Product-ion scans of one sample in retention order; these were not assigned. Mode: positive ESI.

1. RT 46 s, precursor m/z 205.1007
115.0537	17
116.0609	3
117.0588	5
118.0645	9
132.0832	5
133.0815	3
142.0668	8
143.0721	8
144.0782	8
145.9278	4
146.0593	40
147.0271	4
147.0655	5
159.0925	5
161.9427	3
176.9748	4
181.9512	5
188.0702	100
188.1268	3
189.0738	15
190.0772	3
205.0982	6

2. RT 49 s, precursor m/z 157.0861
95.0864	7
97.9672	5
106.9907	5
109.0292	6
110.0717	14
113.0557	6
116.9760	7
125.0035	7
132.0817	6
135.9414	6
137.0202	8
140.9531	6
141.9574	5
146.0424	7
149.0684	7
155.0303	6
157.0823	100

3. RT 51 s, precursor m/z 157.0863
96.9723	6
97.0623	6
97.9674	8
113.0620	6
113.9655	5
114.9726	7
115.0472	6
116.9745	12
122.8677	6
126.0482	8
130.0656	6
132.0788	4
135.9425	6
137.0261	8
139.1133	7
155.0798	7
155.1046	7
157.0835	100

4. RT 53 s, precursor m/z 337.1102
118.0656	63
130.0638	100
143.0713	34
146.0562	61
151.0043	55
188.0712	58
205.0960	82
275.9515	58
293.0248	61

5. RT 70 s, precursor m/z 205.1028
109.1039	2
115.0567	7
117.0589	5
118.0659	24
119.0684	5
132.0802	5
142.0676	5
143.0721	7
144.0805	16
145.0844	4
146.0602	18
147.0638	6
148.0651	2
155.0617	2
159.0914	5
170.0634	7
171.0620	2
186.9271	2
188.0702	100
189.0734	15
190.0753	2

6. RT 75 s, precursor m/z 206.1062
91.0565	3
102.0369	3
104.0561	4
115.0537	12
116.0553	4
117.0600	7
118.0657	19
129.0433	3
130.0658	12
132.0803	4
142.0637	4
143.0724	14
144.0803	12
145.0856	3
146.0591	27
159.0943	7
159.1165	3
160.0735	3
170.0572	4
188.0707	100
189.0728	14
204.0973	3

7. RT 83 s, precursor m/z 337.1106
125.1324	79
208.0674	92
219.0518	83
255.1051	79
274.1053	79
280.0289	100
318.1262	83
332.2112	83

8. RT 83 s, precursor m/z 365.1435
243.1017	87
249.1890	100
253.0484	87
285.0819	83
322.1530	83
337.0811	96

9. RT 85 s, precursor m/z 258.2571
101.0592	100
103.0760	85
107.0802	78
109.0997	78
118.9436	85
131.1067	78
136.1186	85
139.1208	74
140.1163	78
155.0153	85
195.1789	70
203.9609	100
223.8772	81
233.0087	74
234.9094	81
237.2187	70
239.1469	89
239.2393	48
243.0332	70
256.2565	63

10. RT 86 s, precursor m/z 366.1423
119.0826	96
147.0388	88
243.1015	54
247.8633	79
300.8774	83
321.0727	79
341.1377	100

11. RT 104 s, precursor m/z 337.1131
109.0084	27
127.1106	27
205.1069	29
221.1282	31
225.0390	27
229.1887	27
257.9911	27
277.1121	30
312.9348	29
313.2164	37
331.2118	30
335.1237	33
335.1662	100
335.2159	30

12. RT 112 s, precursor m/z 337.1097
108.0867	18
123.1146	15
138.8953	14
160.1163	26
170.9736	15
219.0283	14
281.0079	17
291.0782	22
296.2021	15
316.6562	15
317.2190	14
321.1867	15
335.0947	15
335.1638	100

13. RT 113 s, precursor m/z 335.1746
120.0837	34
127.0927	53
134.0437	45
149.0603	100
150.0681	53
247.1251	47
294.1901	53
296.1371	43
309.8930	43
314.8404	43
325.9359	43
326.1046	53

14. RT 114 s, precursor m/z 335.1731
149.0635	100
151.0963	71
156.0717	75
217.1902	68
227.0777	68
261.0681	75
281.8784	68
294.1356	71

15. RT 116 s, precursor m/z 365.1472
156.0791	58
229.0864	64
243.0943	100
270.1076	64
283.1249	61
306.9287	70
319.1649	76

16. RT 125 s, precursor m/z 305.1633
94.0404	9
95.0805	10
103.0759	9
122.0346	22
133.0237	8
137.0606	100
138.0632	19
169.0747	9
181.0789	10
199.0617	12
203.0354	14
213.0822	9
218.0496	9
219.1460	9
221.0455	19
225.0957	9
241.0897	9
249.0440	16
258.0540	9
279.2144	9
285.1075	9
285.2665	9

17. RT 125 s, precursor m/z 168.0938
110.0216	5
112.0432	7
117.0626	5
117.0920	10
123.0616	8
125.0613	5
126.0340	14
130.0118	5
131.1066	20
132.1068	4
135.0538	5
141.0557	5
149.1177	81
150.1212	19
168.0916	100

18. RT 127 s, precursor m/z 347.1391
95.0107	8
109.0250	7
125.0235	8
125.0573	18
126.0634	8
139.0403	11
153.0550	25
154.0626	15
161.1039	8
163.0757	8
170.0883	7
185.0811	100
186.0833	37
187.0887	10
189.0834	7
214.1159	11
221.0481	7
283.1215	7
328.1902	7
329.1490	8
345.1556	9
347.1359	11

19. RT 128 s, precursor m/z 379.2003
129.1021	24
171.0974	38
173.1302	24
195.1234	21
208.9257	20
219.8647	21
221.0336	24
221.0927	21
229.1766	20
233.0684	100
251.0801	37
269.1169	20
281.1512	21
296.1815	26
335.1310	20
335.1799	17
336.1727	21
364.0566	22
376.1870	30

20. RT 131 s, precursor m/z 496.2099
115.0388	14
123.0463	9
125.0636	9
127.0502	12
153.0553	23
154.0648	17
185.0812	100
186.0801	16
197.0814	9
209.0801	18
210.0811	15
227.0922	9
275.0511	9
281.1009	14
299.1056	11
347.1339	21
348.1331	15
393.2017	10
405.6541	11
408.1165	10
428.7008	10
442.4639	10

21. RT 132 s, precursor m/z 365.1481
137.0622	66
150.9923	54
167.0706	51
168.0720	100
185.0902	86
185.1295	57
211.0724	60
239.1214	63
243.1038	40
253.1151	57
261.0652	57
280.1856	69
295.0948	71

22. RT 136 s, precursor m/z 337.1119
137.9714	66
168.0075	69
191.0322	86
191.0899	79
230.0021	100
231.1131	66
232.0994	86
250.1095	72
259.9675	83
272.0651	83
277.1011	66
287.1198	79
292.1817	90
294.1425	69
299.9539	76
312.0124	93
320.0867	69
335.1750	76

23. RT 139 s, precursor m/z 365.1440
120.0805	32
130.0913	39
148.0580	42
165.0598	32
182.0907	32
207.1194	32
217.0996	32
223.1553	36
260.1569	32
265.0183	39
280.1356	34
334.1385	44
336.1549	41
363.1664	100

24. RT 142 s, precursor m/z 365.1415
93.0444	100
108.0164	65
132.0692	61
136.0735	74
142.0789	77
143.0760	68
143.0974	90
149.0976	87
162.0694	65
166.0675	74
173.1251	61
181.9886	84
194.1140	77
204.1003	61
218.8107	61
225.0242	65
243.0974	84
266.0614	71
274.1383	61
294.0198	68
315.0134	65
330.1490	65

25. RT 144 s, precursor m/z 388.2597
95.0852	5
123.0817	8
133.0867	43
134.0890	6
149.0945	9
163.1147	7
171.1141	5
177.1119	33
189.1262	8
207.1370	34
208.1418	10
221.1370	12
222.1465	5
265.1634	7
283.1728	5
324.1473	5
327.1978	6
371.2277	100
372.2297	15
373.2332	5
386.2197	5
388.2559	17

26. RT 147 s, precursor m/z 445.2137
105.0710	4
111.0450	4
123.0796	4
133.0847	9
145.0855	6
147.0784	6
147.1128	3
168.1080	5
193.0824	7
199.1147	5
215.1237	3
217.1214	8
229.1235	5
235.1330	5
236.1300	4
239.1532	3
247.1323	28
248.1372	6
265.1427	100
266.1456	35
267.1471	4
283.1521	4

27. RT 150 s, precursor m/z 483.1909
115.0386	82
130.0662	70
135.1185	70
150.0603	82
193.0267	82
223.0659	74
235.0435	78
247.0906	82
255.0923	70
257.1318	100
263.0570	78
297.0991	85
315.1318	93
322.1422	78
359.1531	74
369.0086	74
372.6802	85
414.1546	85

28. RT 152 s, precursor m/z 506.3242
133.0873	19
147.0428	7
163.0783	8
168.8124	8
177.1122	13
178.0780	8
189.1120	10
233.1334	14
234.1423	8
277.1751	16
316.9146	9
338.1040	12
344.1554	7
401.2428	7
425.1102	8
440.2123	7
450.2636	9
461.1539	9
487.0780	10
489.2895	100
490.2948	48
491.2965	27

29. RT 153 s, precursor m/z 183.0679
95.0504	29
96.0500	8
110.9747	8
113.9644	11
114.0918	12
119.0479	11
122.9272	8
123.0446	100
124.0529	27
125.0204	9
137.0970	8
137.9667	8
139.0403	9
140.0466	40
141.0479	10
155.0720	84
156.0742	8
157.0776	11
159.9623	9
166.0931	8
181.0822	13
183.0650	47

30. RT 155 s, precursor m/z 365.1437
140.0459	46
147.1160	46
149.0539	56
161.0611	61
163.0631	56
171.0283	51
197.0724	54
229.0233	59
234.1280	59
235.1261	46
250.0466	49
272.0768	71
273.1188	51
287.0862	51
304.1938	49
328.2336	49
358.6864	46
363.1054	51
363.1987	100

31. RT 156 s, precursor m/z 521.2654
105.0676	63
122.0976	49
147.0436	54
156.1090	56
173.0963	71
181.0498	51
183.0469	59
194.1112	49
209.1127	56
239.1520	51
243.1284	49
265.1574	49
267.0904	63
301.1569	56
309.1341	49
329.1203	51
332.0809	51
405.1094	73
413.0956	49
451.4880	59
498.4857	100
518.2589	51

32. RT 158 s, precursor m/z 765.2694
107.0474	50
157.0618	45
191.0625	45
220.1017	45
236.1056	50
265.1056	100
267.1001	52
283.0346	52
368.8943	52
375.1640	45
442.1483	48
447.1430	45
548.2168	67
557.5148	48
567.2556	48
587.2117	45
593.2086	48
602.1929	69
604.2119	36
727.2162	48
759.3242	45
762.5270	64

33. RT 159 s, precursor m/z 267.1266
115.0542	8
116.0624	4
128.0613	7
141.0684	4
143.0492	3
144.0566	3
157.0641	4
159.0812	4
171.0466	3
173.0579	4
187.0743	5
189.0930	5
216.0783	3
217.0870	4
219.1013	5
220.0999	4
221.1164	6
231.1008	3
249.1116	100
250.1154	16
251.1181	4
265.1398	8

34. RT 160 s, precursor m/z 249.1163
105.0757	8
118.0694	8
128.0624	24
133.0856	8
140.0609	8
141.0675	13
142.0719	8
145.0643	8
159.0774	12
161.0965	9
171.0434	11
180.9388	8
185.0794	8
187.0747	17
189.0900	12
190.0909	12
201.0838	8
204.1288	9
231.0768	12
231.1017	10
242.1282	8
249.1126	100

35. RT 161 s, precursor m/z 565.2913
111.0459	31
199.0647	27
249.1139	30
265.1372	29
269.1316	30
281.1248	25
282.2760	27
283.1552	31
335.9070	37
337.1050	25
365.1435	44
374.0675	27
383.1194	30
412.0901	25
433.1208	27
482.4820	25
497.1560	26
510.0363	25
520.9329	44
528.0266	26
558.5389	27
563.1342	100

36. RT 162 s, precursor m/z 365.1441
123.0441	86
173.1305	100
178.0382	91
209.1185	91
243.0944	100
253.1162	86
267.2660	86
300.1951	91
345.1802	68

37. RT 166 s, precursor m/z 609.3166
99.0468	6
149.0669	8
181.0404	6
275.0607	5
303.0520	10
307.1900	6
323.1815	6
354.2007	5
365.1401	10
373.1027	6
373.1528	5
389.1708	6
423.0998	6
427.1622	5
499.0015	7
531.6874	6
553.1060	6
589.3209	8
607.2459	12
607.3117	5
607.3775	6
609.3090	100

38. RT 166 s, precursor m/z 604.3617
99.0448	8
129.0569	8
133.0869	9
161.0560	8
221.1401	12
265.1599	8
287.0255	8
304.1555	9
305.1602	23
313.0966	9
335.1529	9
343.0571	10
365.1270	16
387.1887	8
389.1276	8
393.2131	11
499.2813	12
525.1201	9
587.3301	100
588.3351	24
592.3198	11
604.3566	48

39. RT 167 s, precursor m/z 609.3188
172.0594	58
178.1151	46
197.0919	50
198.0364	46
229.1195	40
247.0157	46
259.1251	40
266.1067	42
277.1122	42
280.1620	48
286.0529	44
295.1526	74
303.0504	58
353.0792	44
365.1303	100
375.0908	42
546.2819	44
551.1440	42
565.8027	46
606.1756	46
606.3644	50
607.2313	58

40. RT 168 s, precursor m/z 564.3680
133.0862	16
177.1115	19
178.1193	5
221.1395	12
222.1523	4
250.1596	4
259.0098	4
265.1621	11
283.1548	4
305.1339	3
309.1907	8
337.1123	5
353.2113	10
371.2256	6
397.2535	4
441.2744	4
459.2728	5
505.1315	5
547.3328	67
548.3422	26
549.3356	6
564.3611	100

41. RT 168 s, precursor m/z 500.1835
109.0270	7
123.0506	7
125.0257	8
125.0634	7
133.0855	15
136.9201	7
138.0320	8
140.0443	15
153.0557	14
181.0486	100
182.0522	18
183.0549	19
193.0185	8
199.0619	20
207.0677	9
209.0780	7
242.0074	8
247.0531	8
303.0849	7
325.0928	10
343.1012	42
452.1130	7

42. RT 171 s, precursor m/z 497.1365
108.0227	7
139.0408	9
140.0450	7
154.0517	7
155.0675	6
159.0891	7
168.0720	6
181.0498	100
182.0505	22
183.0524	7
199.0611	10
201.0641	8
271.0889	6
295.0367	7
309.1202	7
325.0970	11
337.1030	30
343.1042	16
354.9873	6
384.1514	6
419.9327	7
489.5606	7

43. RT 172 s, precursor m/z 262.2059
109.0978	5
111.0138	5
112.9945	7
113.0312	7
127.0077	5
127.1102	16
128.0404	6
131.0370	11
149.0564	5
182.1060	100
183.1250	5
184.1040	10
191.0378	9
209.1544	25
210.1582	5
217.0532	12
218.0556	9
223.9966	5
227.1642	15
228.1670	5
233.0607	7
235.0611	23

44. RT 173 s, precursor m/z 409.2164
98.9756	8
111.0142	9
117.0907	8
121.0673	9
129.0217	17
131.0397	21
149.0474	18
157.0561	19
175.0618	14
185.1173	10
198.0758	8
219.0916	15
246.0794	9
247.0851	100
248.0897	34
249.0941	12
260.1024	8
265.0970	48
277.1600	9
363.2051	8
363.2382	10
393.1465	9

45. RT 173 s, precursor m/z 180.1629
101.0959	13
104.0328	5
107.0700	61
108.0714	8
109.0778	5
110.0536	5
111.0082	5
119.0530	16
126.0453	9
128.0614	17
134.9707	5
145.0149	17
145.1188	5
149.0500	5
154.0753	39
157.0530	7
163.0278	17
163.1329	100
164.0318	7
164.1354	18
169.1041	8
175.0670	12

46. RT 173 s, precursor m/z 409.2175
112.9648	6
120.0783	5
129.0234	5
137.0598	5
147.0325	8
149.0488	11
157.0573	5
163.0783	5
185.1139	11
201.0781	8
219.0925	5
237.1015	13
243.1315	11
247.0853	100
248.0871	8
249.0815	5
250.1503	5
265.0954	30
314.2093	5
363.1968	8
375.2333	6
409.2213	7

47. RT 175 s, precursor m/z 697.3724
113.0599	62
119.0479	68
141.1137	62
167.1068	56
202.0463	59
220.9303	65
251.0946	74
259.1668	59
267.1479	65
298.1661	65
301.1258	59
307.1170	62
399.1452	59
445.1106	65
458.1575	62
495.2693	68
535.6973	65
647.9552	68
655.2684	68
676.3818	94
677.3855	100
694.4127	85

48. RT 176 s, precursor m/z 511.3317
121.0979	9
173.0231	8
175.1111	9
179.0796	10
181.0485	29
235.0651	12
250.1473	7
263.0734	9
267.1583	100
268.1591	15
269.1609	8
285.1257	9
286.1295	6
307.0438	9
319.1129	9
325.0859	9
334.1783	9
343.1071	7
432.1654	18
463.1244	10
486.1002	9
494.4334	9

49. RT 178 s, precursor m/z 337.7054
133.0885	19
144.0503	9
144.0789	9
177.1125	10
210.1137	9
221.1313	14
232.1330	11
252.0880	9
254.1414	9
255.1433	10
260.1022	9
307.6747	10
318.2000	14
318.7011	16
319.1978	25
319.7078	10
327.2151	16
329.1311	9
329.1871	100
329.6896	33
330.1909	24
335.7247	9

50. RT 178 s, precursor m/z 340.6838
105.0324	29
108.0454	20
121.1044	20
163.0747	100
166.0950	25
193.2203	18
221.0810	18
232.1328	18
233.1335	40
257.1320	22
258.0765	19
261.1293	19
279.2710	18
280.1655	21
309.1096	18
314.8723	19
317.0421	22
323.1852	17
338.1032	51
339.0662	17
339.1710	19
340.6793	89

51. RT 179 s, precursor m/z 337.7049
121.0432	62
133.0811	62
144.0766	68
153.0932	62
185.1213	59
188.1061	79
196.0773	79
200.8471	71
205.0957	65
209.1501	56
210.1156	74
223.1344	56
232.1298	59
242.0973	62
267.0645	65
285.1559	59
301.1618	56
325.7710	79
327.7080	71
329.1896	100
329.7291	94
335.2150	91

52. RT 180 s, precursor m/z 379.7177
121.0642	10
133.0871	9
148.0507	16
149.0601	11
150.0669	23
152.9825	10
167.0708	13
168.0745	9
177.1124	18
185.1146	9
219.1458	8
242.1405	9
247.1408	21
248.1401	100
249.1427	22
316.1789	9
329.2176	8
333.1251	9
349.1819	12
360.2091	14
363.1811	8
373.1873	11

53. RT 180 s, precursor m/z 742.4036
146.0809	41
154.1231	52
159.1023	50
163.1342	41
164.1362	91
169.0657	43
187.0810	46
190.0571	41
202.0802	48
215.1208	43
217.0921	43
219.1019	43
235.1016	100
241.1176	48
265.1412	46
266.1086	46
407.1006	41
427.2445	48
523.1403	46
603.2031	50
727.1465	61
729.3248	48

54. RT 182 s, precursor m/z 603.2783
136.0538	2
153.0235	4
208.0043	3
209.0507	20
210.0525	5
219.0930	3
227.0588	33
228.0625	7
229.0683	3
245.0688	45
246.0714	6
263.0796	24
361.1341	3
365.1305	5
377.0454	3
402.1694	3
415.1635	100
416.1667	22
417.1631	6
419.1577	3
433.1777	8
510.1617	3

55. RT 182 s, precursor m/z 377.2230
97.0978	6
101.0573	7
107.0918	6
119.0500	6
125.0960	24
130.0636	6
133.0879	6
136.0885	8
137.0644	6
139.1508	6
171.1019	96
172.1040	12
180.0813	6
181.1233	6
189.1123	100
190.1162	11
219.0135	6
227.1975	6
247.0844	6
375.1816	18

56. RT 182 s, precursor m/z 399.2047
123.0418	4
133.0901	4
144.0741	4
145.0518	4
161.1216	4
175.0741	4
179.0689	6
191.1009	4
208.0473	4
211.0943	100
212.0967	20
213.0885	7
238.0678	5
279.0450	5
335.1638	4
361.1907	4
363.1885	4
370.6948	4
374.1825	4
382.2540	4
383.1705	5
396.2150	5

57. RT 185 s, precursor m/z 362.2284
83.1144	10
105.0317	16
133.0864	55
135.1001	9
146.0945	22
155.0989	73
163.0754	87
175.1005	12
177.1113	100
178.1116	11
199.1245	51
200.1376	12
212.1336	9
221.1384	52
239.1487	11
243.1491	36
265.1637	19
287.1906	11
324.2132	13
343.1526	15
346.1597	10
353.2189	13

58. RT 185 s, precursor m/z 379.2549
133.0861	15
188.1033	14
199.0983	8
210.1182	8
219.1254	6
221.1412	11
233.0653	9
254.1449	6
309.1970	10
318.1971	6
325.1647	6
351.1877	6
362.2234	77
362.7259	13
370.7365	29
371.1927	6
371.2381	26
371.7330	13
373.2142	100
373.7153	32
374.2158	8
377.1523	8

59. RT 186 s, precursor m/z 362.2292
111.0731	25
124.0783	27
133.0861	78
155.0987	28
163.0743	100
164.0827	23
164.1056	21
165.0914	25
177.1130	87
199.1264	27
204.9532	23
210.1316	24
221.1431	51
243.1483	26
265.1573	23
269.2002	23
308.2260	37
309.2039	22
311.2102	22
326.2319	54
333.0815	27
344.2734	21

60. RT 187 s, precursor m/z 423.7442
133.0848	22
137.0598	10
177.1125	15
217.0263	10
263.1486	11
274.1447	10
340.6973	13
343.1104	11
367.1132	10
391.1908	11
393.2030	14
404.2359	18
404.7321	18
405.2394	12
412.7488	39
413.2470	15
415.2236	100
415.7249	73
416.2236	30
421.2371	22
421.2683	28
423.7393	69

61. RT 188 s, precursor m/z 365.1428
123.0441	80
135.0423	84
160.0836	76
185.0455	76
239.2412	76
243.0998	72
244.0780	100
249.1378	68
252.2064	84
253.1624	76
308.0968	80
308.2294	80
310.1277	88
321.8570	92
322.1638	84
323.0137	88
323.0602	88
326.2376	84
345.1567	68
351.1692	76
363.1790	84

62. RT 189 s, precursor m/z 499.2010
137.0553	6
185.1121	13
187.0959	9
203.1416	7
219.0285	8
229.0461	6
254.1505	7
287.7572	8
338.1130	9
344.1669	7
352.2246	7
391.2370	8
407.6588	7
415.1634	14
421.1315	7
425.1763	7
444.6790	7
460.2284	7
467.2370	8
496.1727	8
497.1829	7
499.1940	100

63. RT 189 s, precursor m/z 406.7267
112.0518	18
133.0851	19
135.0748	17
144.0838	20
166.0882	18
195.1237	17
199.1209	17
221.1315	21
232.1313	19
241.1116	17
275.1567	18
310.0894	19
351.6948	19
352.2134	18
395.2234	100
395.7295	90
396.2315	50
398.6690	20
403.7371	57
404.2086	43
404.7300	18
405.2117	31

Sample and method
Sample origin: Homo sapiens
Instrument: maXis
Study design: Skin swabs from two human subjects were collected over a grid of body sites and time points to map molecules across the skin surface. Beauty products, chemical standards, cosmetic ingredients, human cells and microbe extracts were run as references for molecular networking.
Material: skin swab
Data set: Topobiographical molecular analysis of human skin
